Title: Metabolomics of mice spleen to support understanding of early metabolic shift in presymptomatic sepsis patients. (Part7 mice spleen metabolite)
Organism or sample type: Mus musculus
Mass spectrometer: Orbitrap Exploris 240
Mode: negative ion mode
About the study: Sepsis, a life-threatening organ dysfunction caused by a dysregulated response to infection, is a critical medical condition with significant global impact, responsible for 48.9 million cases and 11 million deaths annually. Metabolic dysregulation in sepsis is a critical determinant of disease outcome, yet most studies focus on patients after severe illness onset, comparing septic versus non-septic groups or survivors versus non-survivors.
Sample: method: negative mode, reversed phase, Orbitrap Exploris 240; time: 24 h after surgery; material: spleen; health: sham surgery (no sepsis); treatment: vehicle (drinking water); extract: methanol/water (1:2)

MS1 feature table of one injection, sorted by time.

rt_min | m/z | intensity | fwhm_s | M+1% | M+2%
6.09 | 423.037 | 2.8e5 | 3 | - | -
6.09 | 378.039 | 2.0e5 | 3 | - | -
6.09 | 483.208 | 1.7e5 | 3 | - | -
6.09 | 413.008 | 1.3e5 | 3 | - | -
6.09 | 346.102 | 1.1e5 | 3 | - | -
6.09 | 164.072 | 6.2e4 | 4 | - | -
6.10 | 272.162 | 2.6e5 | 3 | - | -
6.10 | 582.316 | 2.2e5 | 3 | 33 | -
6.10 | 564.308 | 1.7e5 | 3 | - | -
6.10 | 741.357 | 1.5e5 | 3 | 35 | -
6.10 | 428.252 | 1.5e5 | 3 | - | -
6.10 | 316.188 | 1.4e5 | 3 | - | -
6.10 | 302.172 | 1.2e5 | 3 | - | -
6.10 | 171.012 | 1.0e5 | 8 | - | -
6.11 | 560.367 | 4.3e5 | 2 | - | -
6.11 | 393.199 | 3.8e5 | 3 | - | -
6.11 | 376.188 | 3.1e5 | 7 | - | -
6.11 | 286.177 | 3.0e5 | 5 | 15 | -
6.11 | 475.126 | 2.2e5 | 3 | - | -
6.11 | 465.097 | 2.0e5 | 3 | - | -
6.11 | 430.129 | 1.9e5 | 3 | - | -
6.11 | 669.401 | 1.9e5 | 2 | - | -
6.11 | 530.239 | 1.8e5 | 2 | 47 | -
6.11 | 455.069 | 1.5e5 | 3 | - | -
6.11 | 356.200 | 1.5e5 | 3 | - | -
6.11 | 389.187 | 1.3e5 | 3 | - | -
6.11 | 456.076 | 1.3e5 | 2 | - | -
6.11 | 457.065 | 1.0e5 | 3 | - | -
6.11 | 532.336 | 7.7e4 | 3 | - | -
6.11 | 425.126 | 6.3e4 | 3 | - | -
6.12 | 374.078 | 4.1e5 | 5 | 21 | -
6.12 | 259.130 | 3.2e5 | 3 | 12 | -
6.12 | 357.251 | 2.8e5 | 3 | - | -
6.12 | 364.049 | 1.8e5 | 3 | - | -
6.12 | 420.100 | 1.4e5 | 3 | - | -
6.12 | 433.210 | 1.1e5 | 3 | - | -
6.12 | 355.028 | 8.2e4 | 3 | - | -
6.12 | 212.002 | 7.6e4 | 3 | - | -
6.12 | 360.178 | 6.3e4 | 7 | - | -
6.13 | 396.022 | 2.8e5 | 2 | - | -
6.13 | 320.162 | 1.6e5 | 3 | - | -
6.13 | 366.015 | 1.4e5 | 3 | - | -
6.13 | 402.150 | 1.4e5 | 7 | - | -
6.13 | 583.252 | 1.1e5 | 3 | 48 | -
6.13 | 346.162 | 9.8e4 | 3 | - | -
6.13 | 385.994 | 9.1e4 | 5 | - | -
6.14 | 375.121 | 4.0e5 | 3 | - | -
6.14 | 358.198 | 3.0e5 | 3 | - | -
6.14 | 274.120 | 2.8e5 | 3 | - | -
6.14 | 394.199 | 1.7e5 | 5 | - | -
6.14 | 524.267 | 1.6e5 | 3 | - | -
6.14 | 308.125 | 1.3e5 | 3 | - | -
6.14 | 463.260 | 1.1e5 | 5 | - | -
6.14 | 764.443 | 9.0e4 | 3 | - | -
6.14 | 315.117 | 8.7e4 | 5 | - | -
6.14 | 355.200 | 5.8e4 | 5 | - | -
6.15 | 300.193 | 4.8e5 | 3 | - | -
6.15 | 350.172 | 4.7e5 | 3 | - | -
6.15 | 464.165 | 4.4e5 | 3 | - | -
6.15 | 629.316 | 4.4e5 | 3 | 25 | -
6.15 | 405.026 | 4.4e5 | 3 | 20 | -
6.15 | 360.029 | 3.7e5 | 3 | 16 | -
6.15 | 386.149 | 3.5e5 | 3 | - | -
6.15 | 328.092 | 3.2e5 | 3 | - | -
6.15 | 348.005 | 3.1e5 | 3 | - | -
6.15 | 374.097 | 3.0e5 | 3 | - | -
6.15 | 875.421 | 1.9e5 | 3 | 70 | -
6.15 | 401.032 | 1.7e5 | 2 | - | -
6.15 | 394.998 | 1.6e5 | 3 | - | -
6.15 | 505.230 | 1.2e5 | 3 | - | -
6.15 | 431.288 | 8.9e4 | 5 | - | -
6.15 | 318.148 | 8.4e4 | 5 | - | -
6.15 | 350.000 | 8.3e4 | 3 | - | -
6.15 | 377.191 | 7.7e4 | 6 | - | -
6.15 | 600.820 | 6.9e4 | 3 | - | -
6.15 | 385.977 | 6.7e4 | 3 | - | -
6.15 | 417.000 | 6.4e4 | 3 | - | -
6.15 | 506.944 | 6.3e4 | 3 | - | -
6.15 | 396.995 | 6.0e4 | 3 | - | -
6.15 | 205.035 | 5.9e4 | 3 | - | -
6.15 | 471.208 | 5.6e4 | 3 | - | -
6.16 | 349.013 | 3.5e5 | 3 | - | -
6.16 | 371.230 | 2.9e5 | 3 | - | -
6.16 | 659.322 | 2.1e5 | 3 | 74 | -
6.16 | 396.178 | 1.8e5 | 3 | - | -
6.16 | 343.149 | 1.5e5 | 3 | - | -
6.16 | 372.214 | 1.4e5 | 3 | - | -
6.16 | 378.166 | 1.4e5 | 3 | - | -
6.16 | 271.070 | 1.3e5 | 3 | - | -
6.16 | 385.257 | 1.3e5 | 3 | - | -
6.16 | 457.304 | 1.2e5 | 2 | - | -
6.16 | 407.207 | 1.2e5 | 2 | - | -
6.16 | 329.081 | 1.1e5 | 3 | - | -
6.16 | 416.194 | 1.1e5 | 3 | - | -
6.16 | 364.188 | 1.1e5 | 3 | - | -
6.16 | 370.084 | 1.0e5 | 3 | - | -
6.16 | 518.320 | 1.0e5 | 3 | - | -
6.16 | 230.153 | 8.7e4 | 3 | - | -
6.16 | 297.143 | 8.5e4 | 3 | - | -
6.16 | 338.984 | 8.2e4 | 3 | - | -
6.16 | 365.159 | 8.0e4 | 2 | - | -
6.16 | 319.052 | 7.9e4 | 5 | - | -
6.16 | 589.184 | 7.0e4 | 3 | - | -
6.16 | 394.010 | 6.0e4 | 3 | - | -
6.17 | 346.209 | 4.6e5 | 3 | - | -
6.17 | 403.183 | 3.1e5 | 3 | - | -
6.17 | 300.204 | 2.7e5 | 3 | - | -
6.17 | 451.167 | 1.6e5 | 3 | - | -
6.17 | 814.423 | 1.5e5 | 3 | - | -
6.17 | 573.754 | 1.4e5 | 3 | 76 | -
6.17 | 485.223 | 1.4e5 | 3 | - | -
6.17 | 669.337 | 1.2e5 | 3 | - | -
6.17 | 324.133 | 9.8e4 | 2 | - | -
6.17 | 366.214 | 9.3e4 | 3 | - | -
6.17 | 145.051 | 8.4e4 | 4 | - | -
6.18 | 142.051 | 3.7e5 | 3 | - | -
6.18 | 148.044 | 3.2e5 | 3 | - | -
6.18 | 526.231 | 2.3e5 | 3 | - | -
6.18 | 495.283 | 2.3e5 | 3 | - | -
6.18 | 713.376 | 2.0e5 | 3 | - | -
6.18 | 783.474 | 1.6e5 | 3 | 30 | -
6.18 | 859.407 | 1.4e5 | 3 | 91 | -
6.18 | 336.157 | 1.4e5 | 3 | - | -
6.18 | 849.448 | 1.2e5 | 3 | - | -
6.18 | 289.979 | 7.7e4 | 3 | - | -
6.18 | 334.977 | 7.7e4 | 3 | - | -
6.18 | 318.167 | 7.3e4 | 3 | - | -
6.18 | 315.927 | 6.8e4 | 3 | - | -
6.20 | 554.147 | 4.5e5 | 2 | - | -
6.20 | 426.171 | 4.3e5 | 3 | - | -
6.20 | 590.125 | 3.8e5 | 2 | - | -
6.20 | 620.135 | 3.2e5 | 3 | - | -
6.20 | 471.225 | 3.1e5 | 2 | - | -
6.20 | 335.034 | 2.8e5 | 3 | - | -
6.20 | 432.153 | 2.8e5 | 3 | - | -
6.20 | 333.107 | 2.7e5 | 3 | - | -
6.20 | 370.002 | 2.6e5 | 3 | - | -
6.20 | 100.934 | 2.6e5 | 23 | - | -
6.20 | 303.096 | 1.6e5 | 3 | - | -
6.20 | 376.037 | 1.3e5 | 3 | - | -
6.20 | 889.443 | 1.2e5 | 3 | - | -
6.20 | 523.218 | 1.2e5 | 3 | - | -
6.20 | 391.981 | 1.1e5 | 3 | - | -
6.20 | 360.042 | 1.1e5 | 5 | - | -
6.20 | 325.005 | 1.1e5 | 3 | - | -
6.20 | 494.273 | 1.0e5 | 3 | - | -
6.20 | 360.981 | 9.2e4 | 3 | - | -
6.20 | 117.056 | 8.5e4 | 4 | - | -
6.20 | 349.102 | 8.0e4 | 3 | - | -
6.20 | 371.999 | 7.6e4 | 3 | - | -
6.20 | 480.964 | 7.1e4 | 3 | - | -
6.20 | 236.106 | 6.6e4 | 3 | - | -
6.20 | 401.094 | 6.6e4 | 3 | - | -
6.20 | 243.033 | 6.4e4 | 3 | - | -
6.21 | 354.007 | 4.5e5 | 4 | - | -
6.21 | 399.189 | 4.0e5 | 3 | 16 | -
6.21 | 365.044 | 3.7e5 | 3 | 21 | 27
6.21 | 568.300 | 3.7e5 | 3 | - | -
6.21 | 416.165 | 3.0e5 | 3 | - | -
6.21 | 338.149 | 3.0e5 | 3 | 12 | 31
6.21 | 542.283 | 2.5e5 | 3 | - | -
6.21 | 746.421 | 2.2e5 | 3 | - | -
6.21 | 484.197 | 2.2e5 | 2 | - | -
6.21 | 355.015 | 1.9e5 | 3 | - | -
6.21 | 730.360 | 1.9e5 | 3 | 80 | -
6.21 | 562.214 | 1.5e5 | 3 | - | -
6.21 | 389.984 | 1.5e5 | 3 | - | -
6.21 | 356.005 | 1.4e5 | 3 | 39 | -
6.21 | 328.116 | 1.2e5 | 3 | - | -
6.21 | 390.992 | 1.2e5 | 3 | - | -
6.21 | 511.216 | 1.1e5 | 3 | - | -
6.21 | 291.116 | 1.0e5 | 3 | - | -
6.21 | 348.177 | 9.8e4 | 3 | - | -
6.21 | 410.042 | 9.3e4 | 3 | - | -
6.21 | 392.989 | 9.2e4 | 3 | - | -
6.21 | 433.032 | 7.5e4 | 3 | - | -
6.21 | 400.013 | 7.3e4 | 3 | - | -
6.21 | 362.041 | 7.0e4 | 3 | - | -
6.21 | 334.026 | 6.6e4 | 3 | - | -
6.21 | 493.267 | 5.6e4 | 3 | - | -
6.22 | 386.154 | 3.8e5 | 3 | 19 | -
6.22 | 129.056 | 3.8e5 | 3 | - | -
6.22 | 316.151 | 3.3e5 | 3 | 14 | -
6.22 | 514.214 | 1.9e5 | 3 | - | -
6.22 | 259.130 | 1.7e5 | 3 | - | -
6.22 | 436.197 | 1.6e5 | 3 | - | -
6.22 | 308.139 | 1.4e5 | 3 | - | -
6.22 | 747.369 | 1.2e5 | 3 | - | -
6.22 | 601.768 | 8.6e4 | 3 | - | -
6.22 | 335.157 | 8.6e4 | 2 | - | -
6.22 | 400.220 | 7.7e4 | 3 | - | -
6.22 | 641.400 | 7.2e4 | 3 | - | -
6.22 | 567.298 | 6.6e4 | 3 | 109 | -
6.22 | 76.870 | 5.7e4 | 3 | - | -
6.23 | 330.167 | 1.5e5 | 3 | - | -
6.23 | 302.172 | 1.3e5 | 5 | - | -
6.23 | 362.175 | 1.2e5 | 3 | - | -
6.23 | 380.146 | 1.0e5 | 4 | - | -
6.23 | 782.401 | 9.1e4 | 6 | - | -
6.23 | 726.380 | 6.0e4 | 3 | - | -
